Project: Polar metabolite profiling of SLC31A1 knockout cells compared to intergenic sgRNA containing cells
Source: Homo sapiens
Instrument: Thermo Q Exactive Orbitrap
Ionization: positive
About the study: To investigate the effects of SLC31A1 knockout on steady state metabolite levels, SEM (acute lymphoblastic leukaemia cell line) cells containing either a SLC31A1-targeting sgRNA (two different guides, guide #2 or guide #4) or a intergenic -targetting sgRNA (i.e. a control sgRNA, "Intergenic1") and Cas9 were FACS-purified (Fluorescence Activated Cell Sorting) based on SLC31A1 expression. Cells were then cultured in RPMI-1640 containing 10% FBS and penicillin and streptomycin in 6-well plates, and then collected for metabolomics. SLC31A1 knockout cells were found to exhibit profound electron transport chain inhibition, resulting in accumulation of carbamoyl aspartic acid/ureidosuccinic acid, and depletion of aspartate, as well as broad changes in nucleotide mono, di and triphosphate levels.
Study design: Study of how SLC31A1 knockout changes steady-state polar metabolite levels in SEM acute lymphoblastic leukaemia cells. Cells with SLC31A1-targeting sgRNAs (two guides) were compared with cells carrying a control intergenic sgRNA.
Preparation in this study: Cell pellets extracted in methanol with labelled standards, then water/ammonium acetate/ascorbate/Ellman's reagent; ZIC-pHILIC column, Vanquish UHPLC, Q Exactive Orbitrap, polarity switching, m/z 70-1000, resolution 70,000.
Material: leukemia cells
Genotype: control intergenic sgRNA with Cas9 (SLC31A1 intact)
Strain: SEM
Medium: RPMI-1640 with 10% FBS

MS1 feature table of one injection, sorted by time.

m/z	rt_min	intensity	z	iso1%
235.007	3.76	2.0e5	-	-
150.112	3.78	9.4e5	-	-
182.066	3.78	6.1e5	-	-
85.076	3.78	5.7e5	-	-
150.055	3.78	5.5e5	-	-
141.066	3.78	4.8e5	-	-
103.086	3.78	3.7e5	-	-
111.092	3.78	1.7e5	-	-
179.092	3.78	1.7e5	-	-
203.102	3.78	1.6e5	-	-
159.076	3.78	1.4e5	-	-
135.066	3.78	1.2e5	-	-
132.102	3.78	1.1e5	-	-
177.032	3.78	1.1e5	-	-
117.066	3.78	1.1e5	-	-
174.076	3.80	4.5e5	-	-
907.890	3.80	3.6e5	1	39
446.219	3.80	3.4e5	-	-
474.009	3.80	3.2e5	-	-
97.102	3.80	3.2e5	-	-
202.071	3.80	1.9e5	-	-
96.044	3.80	1.2e5	-	-
373.168	3.80	1.2e5	-	-
106.050	3.80	1.1e5	-	-
186.149	3.80	1.0e5	-	-
601.053	3.81	2.4e5	-	-
170.096	3.81	2.1e5	-	-
189.123	3.81	1.2e5	-	-
601.933	3.81	1.2e5	-	-
241.150	3.81	1.1e5	-	-
442.912	3.83	3.7e5	-	-
445.735	3.83	3.5e5	-	-
385.049	3.83	2.4e5	-	-
469.907	3.83	2.1e5	-	-
213.094	3.83	1.2e5	-	-
160.097	3.83	1.2e5	-	-
446.065	3.83	1.1e5	-	-
144.175	3.83	1.1e5	-	-
523.956	3.85	5.7e5	1	28
385.168	3.85	4.1e5	-	-
449.980	3.85	3.9e5	-	-
459.993	3.85	3.1e5	-	-
214.071	3.85	3.0e5	-	-
234.133	3.85	2.9e5	-	-
238.071	3.85	2.7e5	-	-
212.955	3.85	1.8e5	-	-
393.117	3.85	1.7e5	-	-
446.083	3.85	1.2e5	-	-
516.019	3.85	1.2e5	-	-
150.027	3.85	1.1e5	-	-
568.051	3.85	1.1e5	-	-
428.951	3.87	7.2e5	-	-
796.618	3.87	1.1e5	-	-
231.097	3.89	5.5e5	1	13
331.147	3.89	4.7e5	-	-
445.926	3.89	3.4e5	-	-
228.086	3.89	2.1e5	-	-
491.960	3.89	2.0e5	-	-
369.002	3.89	1.3e5	-	-
214.091	3.91	9.5e5	-	-
153.066	3.91	5.6e5	-	-
445.720	3.91	3.8e5	-	-
74.096	3.91	2.3e5	-	-
228.093	3.91	2.2e5	-	-
132.065	3.91	1.8e5	-	-
90.091	3.91	1.4e5	-	-
208.097	3.91	1.4e5	-	-
449.969	3.93	1.1e6	-	-
140.107	3.93	9.0e5	-	-
150.076	3.93	4.9e5	-	-
111.493	3.93	3.6e5	-	-
229.104	3.93	2.0e5	-	-
232.118	3.93	1.8e5	-	-
152.034	3.93	1.4e5	-	-
422.976	3.95	3.1e5	-	-
143.154	3.95	2.7e5	-	-
545.993	3.95	2.7e5	-	-
189.087	3.95	1.3e5	-	-
121.076	3.95	1.1e5	-	-
412.935	3.97	8.0e5	-	-
846.903	3.97	5.3e5	1	41
215.055	3.97	3.4e5	-	-
175.082	3.97	2.4e5	-	-
212.055	3.97	2.4e5	-	-
245.065	3.97	2.1e5	-	-
197.128	3.97	1.7e5	-	-
191.067	3.97	1.4e5	-	-
445.727	3.99	4.9e5	-	-
126.102	3.99	2.8e5	-	-
445.881	3.99	1.6e5	-	-
229.118	3.99	1.5e5	-	-
246.097	3.99	1.3e5	-	-
256.165	3.99	1.0e5	-	-
180.983	3.99	1.0e5	-	-
446.019	4.01	6.3e5	-	-
217.082	4.01	4.7e5	-	-
446.226	4.03	4.9e5	1	20
848.900	4.03	2.1e5	-	-
429.953	4.03	1.7e5	-	-
118.050	4.03	1.6e5	-	-
413.941	4.03	1.5e5	-	-
218.066	4.03	1.3e5	-	-
213.159	4.03	1.2e5	-	-
411.943	4.04	1.0e6	-	-
445.935	4.04	6.7e5	1	14
258.080	4.04	5.9e5	-	-
215.102	4.04	5.2e5	-	-
289.137	4.04	1.6e5	-	-
218.082	4.04	1.6e5	-	-
197.056	4.04	1.5e5	-	-
430.948	4.04	1.5e5	-	-
420.332	4.04	1.2e5	-	-
446.728	4.04	1.0e5	-	-
294.054	4.06	4.6e5	-	-
213.087	4.06	4.1e5	-	-
230.066	4.06	4.0e5	-	-
446.954	4.06	2.8e5	-	-
74.060	4.06	2.1e5	-	-
446.036	4.08	1.8e5	-	-
195.076	4.08	1.2e5	-	-
184.060	4.08	1.2e5	-	-
156.102	4.08	1.1e5	-	-
112.050	4.10	2.2e5	-	-
215.066	4.10	2.1e5	-	-
219.076	4.10	1.7e5	-	-
137.046	4.10	1.1e5	-	-
469.202	4.12	2.4e5	-	-
151.086	4.12	1.1e5	-	-
214.099	4.14	2.1e5	-	-
134.071	4.14	1.1e5	-	-
338.019	4.14	1.0e5	-	-
176.092	4.16	7.5e5	1	9
102.066	4.16	2.3e5	-	-
335.105	4.18	4.1e5	1	24
85.076	4.18	2.5e5	-	-
227.102	4.18	1.6e5	-	-
158.190	4.18	1.3e5	-	-
272.076	4.18	1.2e5	-	-
113.023	4.18	1.1e5	-	-
336.023	4.20	6.3e5	-	-
450.973	4.20	2.1e5	-	-
481.049	4.20	2.0e5	-	-
237.039	4.20	1.8e5	-	-
200.092	4.20	1.7e5	-	-
162.055	4.20	1.3e5	-	-
167.045	4.20	1.2e5	-	-
257.113	4.20	1.0e5	-	-
143.027	4.22	7.0e5	-	-
173.044	4.22	4.7e5	-	-
217.104	4.22	3.8e5	-	-
161.038	4.24	3.6e5	-	-
138.066	4.24	2.1e5	-	-
193.108	4.24	1.6e5	-	-
90.108	4.24	1.4e5	-	-
206.103	4.24	1.4e5	-	-
155.034	4.26	1.8e5	-	-
203.055	4.27	1.6e5	-	-
445.201	4.27	1.4e5	-	-
124.051	4.27	1.3e5	-	-
114.055	4.29	2.4e5	-	-
143.075	4.29	2.3e5	-	-
144.078	4.29	1.9e5	-	-
844.946	4.29	1.5e5	-	-
253.082	4.29	1.4e5	-	-
205.108	4.29	1.1e5	-	-
140.082	4.31	1.1e6	-	-
98.071	4.31	1.0e6	-	-
97.076	4.31	8.5e5	-	-
102.066	4.31	7.5e5	-	-
112.087	4.31	7.3e5	-	-
137.082	4.31	5.9e5	-	-
126.066	4.31	5.4e5	-	-
110.071	4.31	4.6e5	-	-
170.092	4.31	4.4e5	-	-
167.093	4.31	4.2e5	-	-
155.093	4.31	4.2e5	-	-
154.097	4.31	3.9e5	-	-
156.077	4.31	3.8e5	-	-
179.093	4.31	3.3e5	-	-
136.087	4.31	3.3e5	-	-
130.097	4.31	3.3e5	-	-
151.098	4.31	3.2e5	-	-
197.103	4.31	3.1e5	-	-
117.066	4.31	2.9e5	-	-
128.082	4.31	2.9e5	-	-
165.077	4.31	2.7e5	-	-
169.108	4.31	2.7e5	-	-
116.082	4.31	2.6e5	-	-
141.077	4.31	2.5e5	-	-
194.104	4.31	2.4e5	-	-
152.082	4.31	2.4e5	-	-
125.082	4.31	2.3e5	-	-
123.066	4.31	2.3e5	-	-
183.088	4.31	2.3e5	-	-
75.055	4.31	2.3e5	-	-
166.097	4.31	2.3e5	-	-
181.108	4.31	2.2e5	-	-
142.061	4.31	2.2e5	-	-
158.092	4.31	2.2e5	-	-
163.098	4.31	2.1e5	-	-
